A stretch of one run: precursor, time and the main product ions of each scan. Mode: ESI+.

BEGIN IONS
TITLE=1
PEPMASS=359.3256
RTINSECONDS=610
233.0260 4
278.2360 5
296.2862 25
314.2246 100
341.2450 15
END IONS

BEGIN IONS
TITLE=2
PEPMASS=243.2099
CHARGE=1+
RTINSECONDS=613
95.1279 6
109.1248 6
121.1178 23
131.0391 34
133.1375 10
135.1475 15
145.0377 30
147.1031 21
149.1500 5
159.0470 47
161.0973 38
163.1498 6
173.0997 100
175.1767 21
187.1874 71
201.2054 36
215.2085 32
END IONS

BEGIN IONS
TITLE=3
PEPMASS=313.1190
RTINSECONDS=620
95.0544 4
128.9882 7
130.1441 7
149.0350 6
156.1537 5
170.0073 4
174.9398 49
183.0735 18
186.1364 8
201.1179 13
205.0925 36
221.1702 20
225.2260 6
227.1007 13
231.2320 5
239.0980 23
253.2239 4
257.1535 100
268.0482 4
285.3582 5
294.3064 11
295.2683 92
296.1864 61
END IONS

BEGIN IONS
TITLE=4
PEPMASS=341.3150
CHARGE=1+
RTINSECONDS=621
142.1589 4
182.0655 19
278.2346 100
293.2166 39
294.2085 5
323.3297 9
324.2279 30
341.3135 17
END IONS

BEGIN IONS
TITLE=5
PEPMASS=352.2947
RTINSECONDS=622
105.0675 13
124.0519 11
152.1465 35
183.1199 11
193.2498 13
198.0005 17
206.0425 10
208.1926 10
210.1195 100
219.0548 9
224.1374 18
231.1878 17
238.0042 17
239.1818 33
251.1209 50
254.1697 9
265.2163 26
277.1949 25
278.1906 15
281.0853 16
289.2285 24
292.2668 36
293.1463 42
294.2050 30
307.2414 55
317.2810 19
334.1734 94
335.2863 81
END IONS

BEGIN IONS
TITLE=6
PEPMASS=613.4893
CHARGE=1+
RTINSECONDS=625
201.0488 6
281.0735 7
282.0351 9
318.3231 5
339.1186 5
355.0415 17
356.0640 43
357.1084 58
358.1251 58
428.3887 7
510.3311 4
523.4285 4
527.3135 42
528.1475 6
555.3300 12
568.6229 15
569.4331 5
577.5106 40
580.3199 13
581.4725 8
582.1249 6
595.4445 100
596.2641 39
605.1790 5
END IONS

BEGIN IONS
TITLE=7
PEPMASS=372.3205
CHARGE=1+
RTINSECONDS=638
128.9694 9
130.0725 5
146.9821 8
148.0083 6
216.1649 11
227.1569 7
240.3044 5
241.1747 13
242.0694 9
259.2364 17
260.1601 53
269.3326 10
284.0790 4
295.2352 10
299.1946 17
300.2671 76
309.3659 35
312.2165 4
314.1986 4
315.2647 17
316.1539 33
326.2664 6
327.2359 100
328.9671 6
337.3101 4
354.2563 61
355.1445 26
356.1502 45
END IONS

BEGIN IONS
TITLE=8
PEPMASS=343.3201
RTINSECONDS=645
184.1530 5
243.1201 29
253.2378 8
277.2773 5
279.2047 5
280.2767 6
287.2481 5
295.3409 21
298.2172 15
310.3242 4
325.2498 100
326.2898 40
END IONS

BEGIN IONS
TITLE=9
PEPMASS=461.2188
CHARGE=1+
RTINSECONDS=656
109.0410 8
147.1165 4
165.0307 62
241.0616 13
297.1242 22
353.1868 100
405.1576 26
461.2204 60
END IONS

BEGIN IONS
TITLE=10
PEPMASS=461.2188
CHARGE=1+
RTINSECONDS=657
164.9460 4
349.1249 4
353.1937 98
401.3161 5
405.1476 100
416.3282 6
426.3840 7
427.3553 6
429.2656 6
443.3123 27
444.4211 35
END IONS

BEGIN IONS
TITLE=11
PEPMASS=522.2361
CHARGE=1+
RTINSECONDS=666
449.1746 100
459.3324 7
462.1588 5
466.2612 13
477.1948 10
503.0367 4
504.3895 32
505.2881 54
END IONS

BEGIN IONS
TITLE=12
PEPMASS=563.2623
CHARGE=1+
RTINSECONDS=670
335.9976 6
423.1969 4
455.3365 8
465.5591 4
476.3059 5
487.4024 6
499.5084 8
501.1920 12
502.2780 16
503.2355 24
505.3332 9
507.1835 100
517.2932 4
518.3569 23
519.3994 22
520.3832 15
527.3868 5
531.3306 16
544.4853 9
545.3568 54
546.2936 21
546.9127 6
554.0712 5
END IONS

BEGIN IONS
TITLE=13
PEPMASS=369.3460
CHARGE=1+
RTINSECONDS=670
227.0460 22
245.2265 4
313.1191 13
327.0774 100
328.0801 11
369.3503 18
END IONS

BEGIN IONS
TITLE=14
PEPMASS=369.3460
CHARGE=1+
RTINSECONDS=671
175.1259 5
226.1690 6
226.9944 28
241.2976 7
255.2768 5
265.1406 5
270.2134 5
271.3007 7
273.3241 4
278.2774 9
280.3134 80
283.2184 11
290.9929 5
296.3122 11
306.3728 10
309.0867 8
311.1869 19
313.1151 100
324.2352 50
327.0890 74
328.2136 5
333.2604 15
339.3549 5
341.3611 5
351.3297 47
352.3107 7
END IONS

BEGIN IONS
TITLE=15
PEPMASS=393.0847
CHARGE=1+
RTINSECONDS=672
163.0150 4
206.0725 7
223.0988 22
337.0228 100
393.0850 88
END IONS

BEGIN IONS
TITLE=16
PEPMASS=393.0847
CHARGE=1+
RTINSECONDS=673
206.2200 4
223.0433 67
337.0161 100
337.9437 5
375.2104 32
376.2735 10
END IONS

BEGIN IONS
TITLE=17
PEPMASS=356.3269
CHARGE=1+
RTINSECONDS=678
125.0623 8
164.1074 5
166.1551 5
197.2247 12
199.0352 5
220.1644 5
230.2824 6
237.1964 7
248.2198 5
263.0298 5
267.7651 36
269.1366 6
280.2818 6
282.2282 6
287.0000 8
293.3649 11
310.1822 27
311.2459 100
312.0981 11
314.2924 5
321.2656 9
322.1687 11
328.0006 13
334.2238 8
338.1137 47
339.3318 39
347.8847 11
354.0237 7
END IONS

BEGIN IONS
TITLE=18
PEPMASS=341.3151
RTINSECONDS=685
210.2645 5
260.2667 5
269.2833 24
275.3015 6
276.2389 4
278.1957 100
281.2958 20
288.2252 11
293.1777 26
294.3003 9
296.2667 7
306.2798 9
323.2747 55
324.1934 100
END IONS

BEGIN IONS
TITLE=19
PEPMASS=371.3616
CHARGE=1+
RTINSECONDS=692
128.9843 6
241.1002 8
259.1264 24
315.0946 100
355.0370 10
END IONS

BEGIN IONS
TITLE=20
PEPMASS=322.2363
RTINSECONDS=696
124.0448 3
126.1219 2
174.1735 6
187.1639 1
206.1314 4
209.0941 3
220.1236 2
261.8621 2
286.1024 5
290.2958 13
304.2298 25
305.2425 27
322.2402 100
END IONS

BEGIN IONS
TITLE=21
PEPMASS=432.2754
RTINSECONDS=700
206.1175 4
210.1534 10
223.1285 5
227.2361 6
229.2790 8
321.0170 18
321.9629 9
322.9672 12
349.2083 37
387.3236 6
414.3155 7
415.2744 100
432.2799 81
END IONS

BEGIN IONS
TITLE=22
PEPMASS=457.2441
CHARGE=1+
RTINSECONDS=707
156.1331 27
157.1210 7
208.1859 5
209.1817 5
222.1642 6
231.9136 9
249.0930 11
260.1786 9
280.3203 5
298.3184 8
313.1928 6
338.1199 6
347.2100 5
354.3399 7
366.3294 5
370.2544 10
394.4027 20
397.2820 18
399.3032 10
407.1196 8
412.2283 51
414.4442 7
415.3340 8
424.4089 10
425.1415 12
427.8436 6
439.2630 100
440.1664 35
END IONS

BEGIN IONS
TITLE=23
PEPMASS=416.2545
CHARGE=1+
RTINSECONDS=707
233.0836 5
234.0868 6
315.1347 100
371.1971 64
416.2509 7
END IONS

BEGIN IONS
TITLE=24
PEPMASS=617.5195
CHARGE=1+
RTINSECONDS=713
261.1674 5
283.1541 5
291.0973 6
305.2680 5
306.9876 6
320.2964 14
468.9284 7
475.0321 5
511.1563 7
519.7189 14
527.3792 5
528.4422 7
530.3128 22
532.1625 5
543.6366 8
557.3520 15
561.3538 5
570.4119 12
571.7918 6
572.4546 5
581.5752 43
582.5411 20
585.4459 6
589.4843 8
599.4627 100
600.3433 41
605.7539 7
608.9792 24
END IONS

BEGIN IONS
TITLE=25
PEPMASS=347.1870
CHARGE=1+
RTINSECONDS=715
100.1270 6
192.2300 8
206.0745 6
210.2000 9
217.1903 10
218.0999 5
221.0856 6
233.0442 50
247.0778 56
248.0773 88
252.2627 4
263.2436 9
264.1228 30
318.1671 12
329.2399 100
330.2336 19
END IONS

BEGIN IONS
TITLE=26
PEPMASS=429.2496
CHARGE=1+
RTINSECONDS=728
98.9840 100
149.0445 8
208.9524 32
341.0168 10
359.0269 19
END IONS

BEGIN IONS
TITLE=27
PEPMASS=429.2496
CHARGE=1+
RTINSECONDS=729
208.9458 10
318.8870 100
340.9843 16
411.2812 8
END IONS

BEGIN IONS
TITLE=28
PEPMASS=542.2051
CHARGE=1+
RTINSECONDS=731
183.9588 56
309.0837 4
383.2914 10
401.2787 10
479.3057 10
482.2293 6
483.4149 9
484.3862 10
496.4753 6
497.2309 7
506.3274 5
524.2870 100
525.2142 78
534.1407 5
END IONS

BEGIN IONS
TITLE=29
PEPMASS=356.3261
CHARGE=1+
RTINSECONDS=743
181.1817 4
196.2142 5
255.3023 6
256.1323 6
269.0911 8
280.2068 9
292.2267 8
293.2062 15
296.3102 10
298.2528 5
311.1756 100
314.9940 5
318.3022 19
320.2954 10
324.3499 9
325.1078 4
338.3069 24
339.1238 11
END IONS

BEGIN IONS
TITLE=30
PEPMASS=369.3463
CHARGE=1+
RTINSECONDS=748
163.1882 6
180.9553 6
236.0240 5
281.2005 11
285.3477 5
287.1434 9
289.1698 8
296.2055 100
305.2711 4
306.2851 9
307.2018 5
308.9886 9
311.2455 7
313.1984 32
323.2489 11
324.1982 56
327.1505 41
328.1296 11
335.2835 7
341.2144 5
351.2842 59
352.3010 12
END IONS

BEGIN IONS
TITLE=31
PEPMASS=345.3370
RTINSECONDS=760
134.1612 11
172.1323 24
233.0831 22
246.1457 56
296.2390 13
313.2239 100
327.2326 15
END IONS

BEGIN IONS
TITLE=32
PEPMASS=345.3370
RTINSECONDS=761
108.1045 5
126.9794 5
152.1716 4
165.0650 6
172.0985 9
185.1735 10
193.2411 7
203.0856 9
206.2045 9
231.0706 4
232.2211 8
233.0140 5
235.1958 10
246.2046 17
261.2914 5
289.2030 4
301.0870 6
310.2776 6
313.1682 29
314.2671 4
315.3738 11
318.2478 7
327.2817 100
328.1361 10
329.0070 8
END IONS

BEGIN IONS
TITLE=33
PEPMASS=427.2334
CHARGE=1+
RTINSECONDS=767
128.9878 13
269.1486 100
287.1660 23
342.2164 15
409.2915 11
END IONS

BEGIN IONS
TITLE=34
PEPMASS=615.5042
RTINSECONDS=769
163.0638 4
212.9797 5
227.1476 4
243.0490 4
244.3001 4
338.3582 5
357.0939 8
358.1792 10
371.1876 5
402.2628 7
444.9609 4
477.0504 5
502.9603 4
510.2406 62
527.4279 11
528.3055 98
530.3676 10
539.4307 8
554.3566 5
555.2867 5
557.5469 4
570.4357 20
579.3239 5
585.3977 4
592.9031 5
597.3929 38
598.5481 21
615.4998 100
END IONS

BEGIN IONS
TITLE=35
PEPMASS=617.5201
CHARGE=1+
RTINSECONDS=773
274.0371 5
302.1849 11
320.2766 21
321.1919 4
367.3320 4
437.2677 24
441.3547 5
444.3184 5
459.4280 5
512.3243 9
554.3823 5
555.2854 5
559.3282 9
581.5198 57
582.4903 7
585.4615 7
589.4996 4
599.4929 100
600.4658 63
608.9028 12
END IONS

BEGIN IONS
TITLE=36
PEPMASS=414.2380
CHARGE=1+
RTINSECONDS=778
255.1528 4
258.1158 5
269.9949 5
284.1813 6
288.3465 7
313.2028 14
333.4035 4
336.2219 70
351.3000 24
352.2828 44
354.2161 35
356.3068 6
358.2111 12
367.7432 4
369.1842 30
382.3728 8
396.1535 100
397.2108 11
405.6705 8
412.1721 14
END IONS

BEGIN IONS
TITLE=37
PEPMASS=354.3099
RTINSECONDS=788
123.0781 10
124.0635 10
169.0314 9
170.0490 10
175.1127 63
184.1915 17
192.1397 28
208.1567 23
213.1032 13
223.2506 8
225.0529 33
233.2800 15
258.1497 42
267.1707 11
268.2473 6
281.1591 16
294.1203 27
296.3395 29
309.2414 84
318.2543 100
319.3887 16
321.1769 10
322.2229 22
336.2396 74
337.2592 99
END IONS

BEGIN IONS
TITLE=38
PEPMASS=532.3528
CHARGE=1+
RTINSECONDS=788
319.1091 4
375.1712 100
431.2338 83
487.2963 30
532.3539 5
END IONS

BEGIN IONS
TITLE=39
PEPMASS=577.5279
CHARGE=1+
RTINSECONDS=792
120.9440 5
165.0325 5
184.0034 4
202.1031 4
237.1147 5
239.2477 13
265.2225 19
279.9359 12
281.1125 5
321.3655 15
419.9526 4
448.3280 5
476.6860 9
479.2744 8
516.3275 5
517.7460 5
519.4651 15
536.2116 4
542.5365 6
559.4379 40
560.4428 100
561.4918 14
568.9642 4
END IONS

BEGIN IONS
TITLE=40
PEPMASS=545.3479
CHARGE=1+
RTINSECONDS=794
168.0117 7
225.0105 7
247.0856 20
249.1058 12
268.1099 9
347.2353 8
369.2274 9
405.1669 7
409.2306 11
412.2447 10
426.9146 9
431.4349 7
445.4076 13
447.0623 37
460.4136 20
471.3985 12
481.5386 16
482.4816 21
483.1769 17
487.7972 8
498.3582 7
501.4313 11
510.4106 20
512.3921 7
526.2994 44
527.4262 100
528.3566 30
536.1721 17
END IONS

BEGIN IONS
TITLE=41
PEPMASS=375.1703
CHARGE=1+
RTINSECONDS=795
263.0462 49
319.1088 100
375.1711 55
END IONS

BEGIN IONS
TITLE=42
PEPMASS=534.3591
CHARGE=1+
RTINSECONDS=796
319.1080 7
320.1118 13
321.1146 9
375.1701 19
376.1742 73
377.1771 100
432.2369 12
433.2399 34
489.3005 4
END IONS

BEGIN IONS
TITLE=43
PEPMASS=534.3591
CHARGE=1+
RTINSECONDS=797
432.2603 8
433.2433 19
488.5112 22
489.3309 100
END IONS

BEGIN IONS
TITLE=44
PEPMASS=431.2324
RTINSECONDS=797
98.9841 100
208.9526 32
210.9498 15
223.0989 5
233.0832 8
319.1088 27
320.9185 4
375.1713 67
431.2382 6
END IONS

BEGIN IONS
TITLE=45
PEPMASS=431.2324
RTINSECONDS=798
318.8826 13
320.8497 26
375.1259 100
END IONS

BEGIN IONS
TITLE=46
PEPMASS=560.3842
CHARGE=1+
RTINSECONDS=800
193.1765 8
266.1178 6
276.2656 13
316.1958 7
318.3623 5
322.3127 9
335.0226 5
403.2886 16
405.2459 9
411.3138 9
412.7914 6
432.2839 5
434.3832 5
456.0935 5
478.3599 9
488.3094 5
501.8881 5
502.9569 7
503.7013 6
505.2139 6
515.5441 72
516.4527 100
524.2334 6
525.7859 14
529.5378 20
543.3590 54
544.6599 11
547.0540 5
END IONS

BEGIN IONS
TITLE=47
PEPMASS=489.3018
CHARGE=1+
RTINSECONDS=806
377.3415 9
431.1562 4
432.3256 27
433.2606 100
END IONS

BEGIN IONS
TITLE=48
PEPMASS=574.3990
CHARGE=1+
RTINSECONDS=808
217.1979 8
221.2773 8
261.3258 10
279.1715 20
335.3325 8
341.3914 8
362.4245 23
384.3029 11
387.3468 11
389.2962 35
392.3482 10
403.0415 14
431.5016 28
444.2960 7
448.2085 8
471.3122 9
476.3386 13
487.3698 79
503.4597 8
509.3372 7
514.1898 10
516.3901 22
519.2902 7
529.4252 83
539.3760 8
551.8239 11
556.2571 100
557.4536 13
END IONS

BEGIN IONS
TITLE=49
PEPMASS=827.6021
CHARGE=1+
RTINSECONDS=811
319.2256 14
341.2820 87
421.3579 9
430.3607 16
461.1989 17
509.3550 14
513.9382 8
528.2787 8
532.4005 51
603.2875 21
626.0532 11
642.6462 100
645.5433 17
660.7997 13
687.3341 11
705.0563 20
727.8191 10
729.4720 13
740.5675 88
741.4579 29
765.4622 13
767.7345 32
769.5568 14
783.0671 46
791.5402 36
809.4685 80
810.4359 19
817.9879 20
END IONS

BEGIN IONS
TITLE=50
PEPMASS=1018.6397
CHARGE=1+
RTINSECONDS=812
517.1831 5
531.3838 54
532.3569 100
564.5175 5
691.4385 5
720.2744 4
734.5105 5
739.6768 5
808.7034 18
811.7000 4
833.7473 4
846.6056 6
878.6528 8
882.8379 5
883.7859 6
890.9070 5
894.5492 6
895.8638 6
908.8209 4
930.8687 4
933.4810 16
935.7068 10
938.7780 6
972.4774 11
1000.5612 21
END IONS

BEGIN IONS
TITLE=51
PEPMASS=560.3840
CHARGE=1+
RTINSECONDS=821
211.1703 7
245.2794 5
303.2034 4
320.2534 5
337.3509 7
350.4163 8
374.1031 8
403.1963 4
461.4325 5
487.4171 24
497.3989 10
515.3532 100
523.2731 5
542.6141 11
543.5251 4
END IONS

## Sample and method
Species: Mus musculus
MS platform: LTQ Orbitrap Velos
Preparation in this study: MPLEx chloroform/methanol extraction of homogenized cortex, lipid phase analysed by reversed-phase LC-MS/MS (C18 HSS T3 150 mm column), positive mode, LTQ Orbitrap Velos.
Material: brain cortex
Strain: C57BL/6J
Method: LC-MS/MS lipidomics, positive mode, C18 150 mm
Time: 4 days
Extract: MPLEx chloroform/methanol, lipid phase
Treatment: West Nile virus E218A mutant
Title: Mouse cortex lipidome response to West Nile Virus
